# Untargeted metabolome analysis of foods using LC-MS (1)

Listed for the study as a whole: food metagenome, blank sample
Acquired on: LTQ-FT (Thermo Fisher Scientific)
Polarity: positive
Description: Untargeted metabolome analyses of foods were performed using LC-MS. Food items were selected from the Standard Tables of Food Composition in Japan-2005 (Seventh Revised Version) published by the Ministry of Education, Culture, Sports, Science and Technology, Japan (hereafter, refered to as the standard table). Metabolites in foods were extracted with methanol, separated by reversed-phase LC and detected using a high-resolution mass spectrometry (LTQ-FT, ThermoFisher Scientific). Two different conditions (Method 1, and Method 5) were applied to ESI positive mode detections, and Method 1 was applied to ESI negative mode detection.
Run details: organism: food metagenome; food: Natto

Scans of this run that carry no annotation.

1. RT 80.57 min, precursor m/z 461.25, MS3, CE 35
strong (>30%): 246.216 263.306 264.272 307.288 417.219 418.198
medium (5-30%): 154.921 205.215 245.294 260.420 277.338 306.293 362.384 443.421

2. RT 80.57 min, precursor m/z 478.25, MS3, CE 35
strong (>30%): 337.365 460.253
medium (5-30%): 263.406
weak (<5%): 417.024

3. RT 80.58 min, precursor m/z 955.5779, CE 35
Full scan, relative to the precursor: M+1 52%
strong (>30%): 478.325
medium (5-30%): 337.360 460.243

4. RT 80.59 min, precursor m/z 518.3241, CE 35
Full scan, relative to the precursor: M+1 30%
strong (>30%): 500.400
medium (5-30%): 184.104 501.394

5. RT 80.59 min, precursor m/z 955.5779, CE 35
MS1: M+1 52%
strong (>30%): 478.246
medium (5-30%): 337.357 460.220
weak (<5%): 479.401

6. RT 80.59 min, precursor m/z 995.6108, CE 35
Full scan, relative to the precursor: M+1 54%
strong (>30%): 477.483 556.352 633.324 771.720 892.620 935.439 946.827 968.852 978.846
medium (5-30%): 377.364 455.298 813.539 865.582 961.733

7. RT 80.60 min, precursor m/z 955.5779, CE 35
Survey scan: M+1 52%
strong (>30%): 478.367 479.386 480.306 695.247
medium (5-30%): 282.143 337.334 338.166 460.357 461.124 462.300 747.473 771.448 913.665 939.947

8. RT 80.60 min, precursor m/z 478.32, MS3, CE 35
strong (>30%): 337.386 460.303
weak (<5%): 263.321 417.232

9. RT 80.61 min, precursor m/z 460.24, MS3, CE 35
strong (>30%): 263.318 306.489 417.108
medium (5-30%): 153.262 154.955 217.064 245.228 251.491 261.049 289.462 318.048 362.858 442.472

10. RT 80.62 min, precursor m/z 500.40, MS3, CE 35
strong (>30%): 441.296
medium (5-30%): 442.390
weak (<5%): 162.898

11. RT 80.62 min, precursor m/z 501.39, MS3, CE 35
strong (>30%): 442.298
medium (5-30%): 441.474
weak (<5%): 163.050

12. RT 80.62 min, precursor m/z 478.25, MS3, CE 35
strong (>30%): 337.327 460.216
weak (<5%): 263.276 417.182

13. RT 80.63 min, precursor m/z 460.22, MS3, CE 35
strong (>30%): 245.369 263.158 277.331 306.430
medium (5-30%): 337.340 405.731

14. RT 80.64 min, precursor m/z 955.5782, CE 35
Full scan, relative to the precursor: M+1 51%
strong (>30%): 478.232
medium (5-30%): 337.348 460.235

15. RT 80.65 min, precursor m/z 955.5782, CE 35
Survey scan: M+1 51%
strong (>30%): 478.206
medium (5-30%): 337.329 460.221 479.301

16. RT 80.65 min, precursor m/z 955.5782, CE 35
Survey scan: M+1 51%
strong (>30%): 478.362 479.242 480.286
medium (5-30%): 337.326 338.322 460.475 461.536 736.111 818.028
weak (<5%): 462.427 912.471 945.839

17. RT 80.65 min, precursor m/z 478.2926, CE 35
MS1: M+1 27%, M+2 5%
strong (>30%): 338.319 339.317 461.371 462.363
medium (5-30%): 337.272 460.442
weak (<5%): 263.297 264.305 418.194 419.199

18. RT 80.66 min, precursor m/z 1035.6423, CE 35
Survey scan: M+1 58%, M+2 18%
strong (>30%): 518.429
medium (5-30%): 500.373 621.335
weak (<5%): 532.532

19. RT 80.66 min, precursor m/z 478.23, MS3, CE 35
strong (>30%): 337.313 460.219
weak (<5%): 263.361 417.055

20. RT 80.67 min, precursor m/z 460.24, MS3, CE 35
strong (>30%): 263.341
medium (5-30%): 251.253 306.537 331.136 362.268 417.356

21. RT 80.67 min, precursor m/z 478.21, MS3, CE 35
strong (>30%): 337.381 460.274
weak (<5%): 263.236

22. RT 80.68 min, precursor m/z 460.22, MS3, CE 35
strong (>30%): 124.633 245.211 263.419 277.179 306.449 307.159 362.610 380.531 416.885 442.770

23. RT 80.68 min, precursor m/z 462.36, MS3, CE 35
strong (>30%): 264.345 265.223 419.177
medium (5-30%): 156.892 181.155 245.253 246.230 247.338 263.355 306.292 307.174 308.315 339.227 444.282

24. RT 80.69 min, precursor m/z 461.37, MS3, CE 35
strong (>30%): 264.351 307.334
medium (5-30%): 242.266 246.371 263.484 274.962 290.265 306.380 363.625 403.189 417.895 418.706 443.481
weak (<5%): 253.944

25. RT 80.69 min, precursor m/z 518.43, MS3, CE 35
strong (>30%): 500.396
medium (5-30%): 183.989
weak (<5%): 441.424

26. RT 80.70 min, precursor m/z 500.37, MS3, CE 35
strong (>30%): 441.358
medium (5-30%): 163.064 273.421

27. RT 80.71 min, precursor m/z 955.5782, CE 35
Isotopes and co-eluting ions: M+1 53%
strong (>30%): 478.318 479.122 480.388
medium (5-30%): 460.247 461.132 462.398 740.389 826.262 848.609 872.644 901.422 910.231 913.306 929.168

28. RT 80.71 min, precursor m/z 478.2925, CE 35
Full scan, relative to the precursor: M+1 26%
strong (>30%): 339.330 461.310 462.248
medium (5-30%): 337.392 338.358 460.484
weak (<5%): 419.202

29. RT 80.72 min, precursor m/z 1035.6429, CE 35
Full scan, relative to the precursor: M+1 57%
strong (>30%): 500.470 518.391
medium (5-30%): 621.377
weak (<5%): 532.430

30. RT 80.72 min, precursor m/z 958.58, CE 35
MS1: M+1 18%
strong (>30%): 478.354 479.228 480.372 828.897
medium (5-30%): 338.327 460.403 481.288 593.963 738.759 796.684 844.431 866.597 922.665 940.493
